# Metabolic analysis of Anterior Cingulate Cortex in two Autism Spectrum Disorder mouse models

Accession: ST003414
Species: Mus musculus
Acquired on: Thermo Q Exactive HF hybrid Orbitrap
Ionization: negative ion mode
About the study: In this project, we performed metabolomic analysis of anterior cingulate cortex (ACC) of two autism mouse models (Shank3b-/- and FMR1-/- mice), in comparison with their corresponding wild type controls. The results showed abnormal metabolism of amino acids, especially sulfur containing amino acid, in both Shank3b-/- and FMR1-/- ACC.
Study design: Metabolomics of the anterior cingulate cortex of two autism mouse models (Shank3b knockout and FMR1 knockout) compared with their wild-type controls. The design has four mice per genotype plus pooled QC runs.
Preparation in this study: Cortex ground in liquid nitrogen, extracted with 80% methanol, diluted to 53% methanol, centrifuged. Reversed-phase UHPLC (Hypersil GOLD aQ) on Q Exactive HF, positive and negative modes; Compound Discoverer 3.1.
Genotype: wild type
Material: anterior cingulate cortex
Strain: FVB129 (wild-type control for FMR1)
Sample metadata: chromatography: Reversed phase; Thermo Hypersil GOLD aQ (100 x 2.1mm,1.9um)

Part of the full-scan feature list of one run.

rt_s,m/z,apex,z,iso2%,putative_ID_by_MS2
882,305.0902,2.7e6,-,-,
882,851.6465,1.7e6,1,-,
882,968.6352,1.4e6,-,-,
882,301.6475,1.4e6,-,-,
882,278.2492,1.3e6,-,-,
882,304.8307,1.3e6,-,-,
882,568.3265,1.3e6,-,-,
883,452.2792,1.3e7,1,-,LPE 16:0; C21H44NO7P [M-H]-
883,409.2580,7.1e6,1,-,
883,408.2616,3.3e6,-,-,
883,722.5146,2.2e6,1,-,C41H74NO7P [M-H]-
883,437.2512,1.7e6,-,-,
883,302.2940,1.6e6,-,-,
883,929.6262,1.3e6,1,32,
883,914.6137,1.3e6,1,-,
883,465.1255,1.2e6,1,-,
883,480.1938,1.2e6,-,-,
883,522.2211,1.1e6,-,-,
883,303.1464,3.6e6,-,-,
883,304.1366,3.4e6,-,-,
883,670.3956,2.4e6,1,-,
883,301.2183,1.4e6,-,-,
884,485.2836,3.3e7,1,6,
884,601.4338,1.1e7,1,14,
884,605.4565,1.3e6,1,-,
884,652.3846,1.3e6,-,-,C31H59NO11P-
885,279.2332,6.4e8,1,2,
885,335.2087,1.4e7,-,-,C16H31O7-
885,299.2594,3.9e6,1,-,
885,615.4494,3.8e6,1,-,
885,684.4112,2.6e6,-,-,
885,361.2365,1.8e6,-,-,
885,727.3695,1.1e6,1,-,
885,385.2576,1.9e6,-,-,
886,425.2588,1.1e7,1,-,
886,597.3058,7.2e6,1,7,LPI 18:1; C27H51O12P [M-H]-
886,305.2492,4.0e6,1,-,
886,774.5683,3.3e6,1,-,
886,866.5940,2.8e6,1,18,PC 38:5; C46H82NO8P [M+CH3COO]-
886,816.5781,2.2e6,-,-,PC 34:2; C42H80NO8P [M+CH3COO]-
887,480.3111,5.4e6,1,4,C23H47NO7P-
887,388.2536,2.9e6,-,-,
887,581.3667,1.5e6,-,-,
888,554.3470,7.0e7,1,6,
888,469.2851,5.4e6,1,-,
888,409.2362,4.9e6,1,4,
888,570.3424,2.5e6,1,-,
888,540.3318,2.1e6,1,-,
890,267.2335,5.2e7,1,1,
890,329.2492,2.5e7,1,3,C22H34O2 [M-H]-
890,478.2949,1.6e7,1,-,
890,522.2848,4.5e6,1,-,C24H45NO9P-
890,160.9359,3.8e6,-,-,
890,509.2895,3.7e6,1,5,
890,489.2786,3.1e6,1,5,
890,513.3113,2.5e6,1,-,
890,343.1409,1.4e6,1,-,
890,817.5813,1.1e6,-,-,
891,608.3584,1.5e6,1,-,
891,557.3371,1.3e6,1,-,
891,594.3427,1.3e6,1,-,
892,528.3106,4.8e6,1,-,
892,572.3006,1.6e6,1,-,
893,321.2112,1.3e7,1,4,
893,435.2527,1.7e6,-,-,
894,580.3631,2.3e7,1,7,C28H55NO9P-
894,506.3257,1.3e6,-,-,
894,596.3582,1.0e6,-,-,
895,473.2836,9.9e6,1,8,C28H42O4P-
895,776.5833,7.4e6,1,14,
895,436.2843,3.1e6,1,-,C21H43NO6P-
896,305.2491,1.2e8,1,2,
896,361.2576,5.5e6,1,-,
896,299.2600,3.3e6,1,-,
896,360.2613,3.0e6,-,-,
896,393.2315,2.0e6,1,-,
896,431.1958,1.8e6,-,-,
896,253.8155,1.8e6,-,-,
897,255.2328,2.7e9,1,1,
897,511.4742,1.2e7,1,7,
897,317.2508,7.0e6,1,10,
897,533.4561,6.0e6,1,8,
897,543.4633,3.2e6,1,-,
897,577.4336,2.4e6,1,-,
897,881.6229,1.5e6,1,27,
897,256.6703,1.3e6,-,-,
897,823.6337,1.0e6,-,-,
897,591.4494,2.7e7,1,14,
897,803.6464,3.4e6,1,29,
897,253.8083,2.1e6,-,-,
897,316.2553,1.8e6,-,-,
897,824.6339,1.2e6,1,-,
898,337.2367,5.9e6,1,-,
898,256.3145,4.2e6,-,-,
898,256.6619,1.9e6,-,-,
898,432.1935,1.4e6,-,-,
898,649.4732,1.3e6,-,-,
898,355.1592,1.1e6,-,-,
898,585.5110,5.8e6,1,-,
898,256.4722,3.0e6,-,-,
898,254.0026,2.9e6,-,-,
899,336.2112,2.6e6,-,-,
899,309.2423,1.7e6,-,-,
899,395.2297,2.5e7,1,-,C18H35O9-
899,389.2916,1.1e7,1,-,
900,429.1958,3.5e6,1,-,
900,217.0352,1.8e6,-,-,
900,455.1926,1.6e6,1,-,
901,280.2651,7.2e6,-,-,
901,218.0316,3.6e6,-,-,
901,219.0274,2.8e6,-,-,
901,462.3005,2.8e6,1,-,C23H46NO6P [M-H]-
901,262.0385,2.5e6,-,-,
901,220.0272,2.0e6,-,-,
901,263.0349,1.5e6,-,-,
901,221.0234,1.4e6,-,-,
901,261.0423,1.4e6,-,-,
902,355.2647,4.2e6,1,-,
903,381.1743,2.3e6,1,-,
903,489.2786,1.5e6,1,-,
903,471.2100,1.3e6,1,-,
904,281.2248,5.2e6,-,-,
904,281.2770,4.5e6,-,-,
904,335.2570,1.7e6,-,-,
904,282.9098,1.5e6,-,-,
904,279.6013,1.3e6,-,-,
904,457.2113,1.4e6,-,-,
904,415.2653,1.2e6,-,-,
905,281.2484,2.5e9,1,2,
905,563.5054,1.4e7,1,8,
905,585.4874,6.1e6,1,10,
905,363.2525,5.4e6,1,-,
905,617.4651,5.2e6,1,14,
905,343.2665,4.0e6,1,23,
905,386.2770,3.5e6,-,-,
905,829.6623,3.2e6,1,28,
905,282.9023,2.4e6,-,-,
905,907.6386,1.8e6,1,40,
905,302.2917,1.8e6,-,-,
905,458.2100,1.4e6,-,-,
905,675.4887,1.3e6,1,-,
905,902.6813,1.1e6,1,49,
905,342.2710,1.1e6,-,-,
906,387.2733,6.0e6,1,-,
906,279.8249,2.0e6,-,-,
906,603.4497,1.8e6,1,-,
906,279.6104,1.8e6,-,-,
907,569.4792,2.9e6,1,-,
907,729.3855,2.8e6,1,10,
907,331.2648,1.8e8,1,3,
908,269.2492,2.2e7,1,2,
908,365.2374,5.9e6,1,-,
908,437.2899,1.2e6,-,-,
908,636.3535,1.1e6,1,-,
909,596.3584,1.5e6,1,-,C28H55NO10P-
910,599.3215,2.0e7,1,7,LPI 18:0; C27H53O12P [M-H]-
910,640.3485,7.9e6,1,7,
910,608.3222,1.4e6,1,-,
911,480.3106,1.6e7,1,4,
911,142.9254,1.0e6,-,-,
912,696.3750,1.6e6,1,18,
912,698.4266,1.3e6,1,-,
912,712.4431,1.3e6,1,-,
913,343.1410,2.2e6,1,6,
913,748.5305,2.0e6,1,11,C43H76NO7P [M-H]-
913,580.3271,1.9e6,1,-,
913,347.2434,1.1e6,-,-,
914,524.3005,1.5e7,1,5,LPS 18:0; C24H48NO9P [M-H]-
915,243.2154,2.3e6,1,-,
916,307.2649,2.9e7,1,2,
916,409.2640,3.6e6,1,-,
919,582.3790,1.1e7,1,6,LPC 18:0; C26H54NO7P [M+CH3COO]-
919,160.9360,3.4e6,-,-,
919,453.2904,2.0e6,1,-,C22H45O7S-
919,437.2685,1.6e6,1,-,
919,357.2807,1.2e6,1,-,
920,407.3541,1.2e6,1,-,
921,295.2649,6.8e6,1,2,
923,464.3158,1.5e6,1,-,C23H47NO6P-
924,443.2485,1.8e6,-,-,
926,607.4265,1.1e7,1,-,
926,624.5588,2.7e6,1,10,C38H74NO5-
926,564.5374,1.5e6,1,9,
927,333.2807,2.8e6,1,-,
928,417.3232,6.0e6,1,-,
928,453.2541,2.4e6,1,12,
929,790.5414,1.1e7,1,14,C45H78NO8P [M-H]-
929,831.6778,2.4e6,1,30,
929,619.4807,1.4e6,1,16,
929,641.5740,1.3e6,1,-,
930,283.2643,6.2e8,1,2,
930,389.2891,2.9e6,1,-,
930,345.2822,1.9e6,1,13,
930,365.2679,1.7e6,1,-,
930,308.2963,1.4e6,-,-,
930,388.2931,1.4e6,-,-,
930,567.5366,1.4e6,1,-,
931,916.4734,1.3e6,-,-,
932,130.9446,1.5e6,-,-,
934,916.9751,1.1e6,-,-,
935,359.2962,2.8e6,1,3,
935,716.5258,1.8e6,1,12,
937,309.2804,6.3e7,1,2,
938,747.5218,1.0e6,1,17,PG 34:1; C40H77O10P [M-H]-
940,834.5315,1.0e7,1,15,PS 40:6; C46H78NO10P [M-H]-
941,885.5526,4.5e6,1,17,PI 38:4; C47H83O13P [M-H]-
949,766.5413,9.0e6,1,14,
950,789.6152,4.2e6,1,12,C43H86N2O8P-
955,792.5774,2.1e7,1,12,
955,808.5736,2.4e6,1,13,
959,742.5417,1.8e6,1,-,
960,892.6101,2.9e6,1,17,C48H84NO8P [M+CH3COO]-
960,625.3828,2.6e6,1,-,
962,685.4042,3.3e6,1,24,
965,311.2963,2.9e6,1,-,
967,639.3986,2.0e6,-,-,
967,413.1862,1.5e6,-,-,
968,427.2018,1.2e6,1,13,
969,336.2113,1.7e6,1,8,
970,818.5925,4.3e7,1,14,
970,834.5888,5.3e6,1,14,
970,547.4051,2.8e6,1,22,
970,123.0124,1.9e6,-,-,C3H7O3S-
970,804.5784,1.5e6,1,14,
971,762.5099,1.1e7,1,12,PE 38:6; C43H74NO8P [M-H]-
971,673.4831,1.9e6,1,-,PA 34:1; C37H71O8P [M-H]-
971,609.4272,1.6e6,1,6,
973,337.3119,6.4e6,1,2,
975,846.6253,4.1e6,1,15,PC 36:1; C44H86NO8P [M+CH3COO]-
975,312.2915,1.5e6,1,-,
976,774.5466,6.1e6,1,14,
976,832.3265,1.6e6,1,8,
976,750.5468,1.3e6,1,13,
980,868.6102,4.6e6,1,16,PC 38:4; C46H84NO8P [M+CH3COO]-
981,857.5212,2.4e6,1,15,
984,622.5430,4.9e6,1,10,C38H72NO5-
984,562.5216,4.2e6,1,9,
984,738.5102,3.4e6,1,12,PE 36:4; C41H74NO8P [M-H]-
984,788.5255,3.2e6,1,15,PE 40:7; C45H76NO8P [M-H]-
985,700.5310,1.7e6,1,9,C39H76NO7P [M-H]-
987,917.4817,4.1e6,2,-,
991,864.5781,1.2e7,1,15,PC 38:6; C46H80NO8P [M+CH3COO]-
991,844.6099,3.4e6,1,-,PC 36:2; C44H84NO8P [M+CH3COO]-
991,883.5370,1.8e6,-,-,PI 38:5; C47H81O13P [M-H]-
991,880.5736,1.5e6,1,19,
996,750.5467,2.7e6,1,13,C43H78NO7P [M-H]-
998,764.5239,2.5e6,1,13,PE 38:5; C43H76NO8P [M-H]-
1001,790.5631,3.9e6,1,-,
1002,746.5153,6.3e6,1,13,
1004,890.5944,1.5e6,1,18,PC 40:7; C48H82NO8P [M+CH3COO]-
1007,840.5785,6.6e6,1,15,
